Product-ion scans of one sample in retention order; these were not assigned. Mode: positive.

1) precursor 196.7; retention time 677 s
55.4 = 54.3, 60.1 = 7.1, 63.6 = 8.0, 73.6 = 17.2, 73.6 = 52.7, 73.6 = 8.9, 83.0 = 20.4, 84.7 = 8.4, 85.0 = 8.0, 87.4 = 9.8, 87.4 = 18.4, 87.4 = 10.5, 99.5 = 7.9, 101.9 = 6.6, 108.2 = 7.8, 149.2 = 9.4, 168.2 = 6.8, 183.1 = 7.0, 184.0 = 10.2, 190.1 = 6.7, 192.8 = 6.8, 196.6 = 10.6, 196.6 = 35.1, 196.6 = 29.3, 196.7 = 100.0, 196.7 = 21.1, 196.8 = 36.1

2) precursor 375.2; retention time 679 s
91.5 = 2.2, 92.5 = 2.1, 119.9 = 2.1, 132.4 = 2.7, 144.1 = 20.0, 150.4 = 2.4, 158.5 = 2.1, 183.9 = 3.6, 191.8 = 2.4, 196.6 = 10.7, 196.6 = 7.7, 196.7 = 30.9, 196.7 = 5.0, 196.8 = 8.5, 202.0 = 12.6, 202.1 = 3.6, 202.1 = 55.6, 202.1 = 3.6, 202.2 = 3.2, 202.2 = 11.4, 207.0 = 2.3, 221.6 = 2.7, 221.6 = 100.0, 222.0 = 2.5, 232.1 = 78.8, 294.3 = 3.4, 294.3 = 46.6, 312.1 = 3.5, 332.0 = 18.2, 344.4 = 2.9, 360.4 = 3.1, 360.6 = 3.0, 363.9 = 3.7

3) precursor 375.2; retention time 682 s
94.2 = 2.0, 135.1 = 2.1, 144.1 = 22.7, 144.7 = 2.4, 179.4 = 2.2, 183.9 = 2.8, 184.0 = 3.4, 190.0 = 2.0, 193.4 = 2.7, 196.6 = 2.9, 196.6 = 9.9, 196.6 = 7.3, 196.7 = 33.5, 196.7 = 4.1, 196.7 = 4.1, 196.8 = 10.4, 196.8 = 3.5, 202.0 = 12.2, 202.1 = 51.8, 202.1 = 5.2, 202.2 = 3.6, 202.2 = 13.4, 216.1 = 2.3, 221.6 = 100.0, 231.9 = 2.2, 232.1 = 61.9, 260.1 = 3.2, 270.7 = 2.9, 294.2 = 3.1, 294.3 = 45.2, 294.3 = 8.9, 297.4 = 2.6, 312.1 = 3.9, 332.0 = 18.6, 360.4 = 3.2

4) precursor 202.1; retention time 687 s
50.4 = 4.8, 55.4 = 30.0, 55.9 = 3.9, 58.4 = 5.2, 63.1 = 3.9, 73.6 = 24.0, 73.6 = 11.3, 81.1 = 4.7, 83.0 = 10.0, 87.1 = 4.1, 87.4 = 5.3, 87.4 = 13.0, 87.4 = 6.0, 96.2 = 4.3, 114.8 = 5.0, 124.5 = 5.0, 140.9 = 5.3, 154.9 = 4.5, 162.9 = 3.8, 175.1 = 4.2, 184.0 = 5.0, 196.6 = 18.1, 196.6 = 11.9, 196.7 = 58.8, 196.7 = 10.9, 196.8 = 21.0, 202.0 = 10.1, 202.0 = 19.7, 202.1 = 20.5, 202.1 = 100.0, 202.2 = 7.0, 202.2 = 24.4

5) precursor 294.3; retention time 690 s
83.0 = 6.0, 87.4 = 3.5, 87.4 = 7.8, 87.4 = 3.3, 90.1 = 2.5, 104.5 = 2.6, 114.2 = 2.5, 143.9 = 2.5, 175.3 = 2.5, 183.2 = 2.8, 183.9 = 2.9, 184.0 = 2.8, 196.6 = 4.6, 196.6 = 11.0, 196.6 = 8.6, 196.7 = 32.6, 196.7 = 6.6, 196.8 = 11.1, 197.1 = 2.4, 201.9 = 3.0, 201.9 = 3.6, 202.0 = 15.1, 202.1 = 54.5, 202.2 = 13.9, 203.8 = 2.2, 221.6 = 3.0, 221.6 = 100.0, 240.9 = 2.4, 274.6 = 2.9, 294.3 = 44.4, 294.4 = 12.6

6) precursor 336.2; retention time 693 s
83.0 = 5.4, 87.4 = 5.9, 97.2 = 2.7, 105.1 = 7.5, 109.4 = 2.9, 123.3 = 2.3, 136.3 = 2.3, 147.7 = 3.7, 183.9 = 2.6, 184.0 = 3.0, 196.6 = 3.9, 196.6 = 9.3, 196.6 = 7.6, 196.7 = 2.7, 196.7 = 34.9, 196.7 = 5.5, 196.8 = 10.1, 196.8 = 3.5, 198.9 = 2.5, 202.0 = 2.5, 202.0 = 14.3, 202.1 = 57.3, 202.2 = 14.1, 221.6 = 100.0, 231.2 = 2.0, 232.1 = 6.1, 238.0 = 2.2, 244.6 = 2.2, 294.3 = 49.3, 294.4 = 3.3, 312.1 = 3.2, 332.0 = 17.9, 336.2 = 6.7

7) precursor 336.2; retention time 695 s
83.0 = 6.3, 85.2 = 3.1, 85.9 = 2.5, 87.4 = 4.6, 87.4 = 2.8, 87.4 = 6.9, 87.4 = 3.4, 97.0 = 2.5, 105.1 = 6.6, 107.3 = 2.6, 135.0 = 2.4, 138.0 = 2.5, 147.7 = 2.7, 158.5 = 3.0, 196.6 = 3.4, 196.6 = 9.7, 196.6 = 8.6, 196.7 = 31.2, 196.7 = 7.1, 196.8 = 10.8, 196.9 = 2.6, 202.0 = 14.3, 202.1 = 54.2, 202.2 = 14.1, 202.3 = 3.1, 221.6 = 100.0, 232.1 = 4.0, 266.7 = 2.8, 294.3 = 2.2, 294.3 = 4.9, 294.3 = 48.6, 294.4 = 4.2, 312.1 = 4.7, 332.0 = 19.1, 336.2 = 4.3

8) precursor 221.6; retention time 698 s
69.9 = 2.6, 73.6 = 16.7, 76.6 = 2.6, 83.0 = 5.5, 87.4 = 5.9, 121.4 = 2.8, 184.0 = 4.0, 196.6 = 10.6, 196.7 = 30.9, 196.8 = 10.9, 201.8 = 3.4, 202.0 = 12.5, 202.1 = 55.8, 202.2 = 10.1, 209.2 = 3.2, 221.6 = 100.0

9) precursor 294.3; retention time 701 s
73.6 = 15.1, 78.0 = 2.2, 83.0 = 5.8, 87.0 = 2.5, 87.4 = 7.1, 90.1 = 2.6, 111.1 = 2.6, 147.7 = 2.6, 175.2 = 2.5, 183.9 = 3.4, 184.0 = 1.9, 195.3 = 2.3, 196.6 = 11.3, 196.7 = 33.3, 196.8 = 8.5, 196.8 = 3.1, 202.0 = 10.9, 202.1 = 58.0, 202.2 = 12.1, 202.5 = 3.5, 221.6 = 100.0, 240.5 = 2.4, 244.5 = 2.5, 294.3 = 45.9

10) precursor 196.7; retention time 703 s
53.2 = 8.8, 55.4 = 51.0, 66.0 = 7.2, 67.0 = 6.7, 72.0 = 6.8, 73.6 = 22.7, 73.6 = 36.1, 78.9 = 7.3, 83.0 = 16.3, 87.4 = 7.7, 87.4 = 23.6, 87.4 = 8.5, 101.4 = 7.8, 106.2 = 8.7, 107.0 = 6.3, 132.4 = 9.0, 147.8 = 7.2, 183.7 = 8.9, 185.7 = 7.9, 196.6 = 28.7, 196.6 = 25.1, 196.7 = 100.0, 196.7 = 15.6, 196.8 = 32.1, 196.9 = 8.6

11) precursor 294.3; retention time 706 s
72.0 = 2.2, 73.1 = 2.0, 83.0 = 6.2, 87.4 = 7.3, 90.1 = 2.5, 92.6 = 2.9, 95.9 = 2.5, 108.8 = 2.7, 116.8 = 2.8, 147.0 = 2.4, 183.9 = 2.4, 191.3 = 2.8, 196.6 = 11.4, 196.7 = 32.9, 196.8 = 10.3, 202.0 = 14.7, 202.1 = 56.2, 202.2 = 14.5, 215.7 = 2.8, 221.6 = 100.0, 294.3 = 43.8

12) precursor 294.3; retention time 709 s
73.6 = 12.0, 80.9 = 2.5, 83.0 = 5.1, 87.4 = 6.6, 149.1 = 2.4, 182.9 = 2.3, 184.0 = 3.0, 194.2 = 2.3, 196.6 = 10.1, 196.7 = 32.7, 196.8 = 10.3, 202.0 = 11.1, 202.1 = 53.4, 202.2 = 11.3, 202.5 = 3.5, 221.6 = 100.0, 294.3 = 42.0

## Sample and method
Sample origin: Actinomycetes
Preparation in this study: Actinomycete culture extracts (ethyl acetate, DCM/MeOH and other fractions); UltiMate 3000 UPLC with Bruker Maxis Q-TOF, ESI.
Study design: Actinomycete strains were extracted with different solvents and profiled by LC-MS/MS to mine peptides and other novel compounds. The design compares extracts of several strains and extraction fractions.
Data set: T ISH SEVEN STRAIN MODELLING
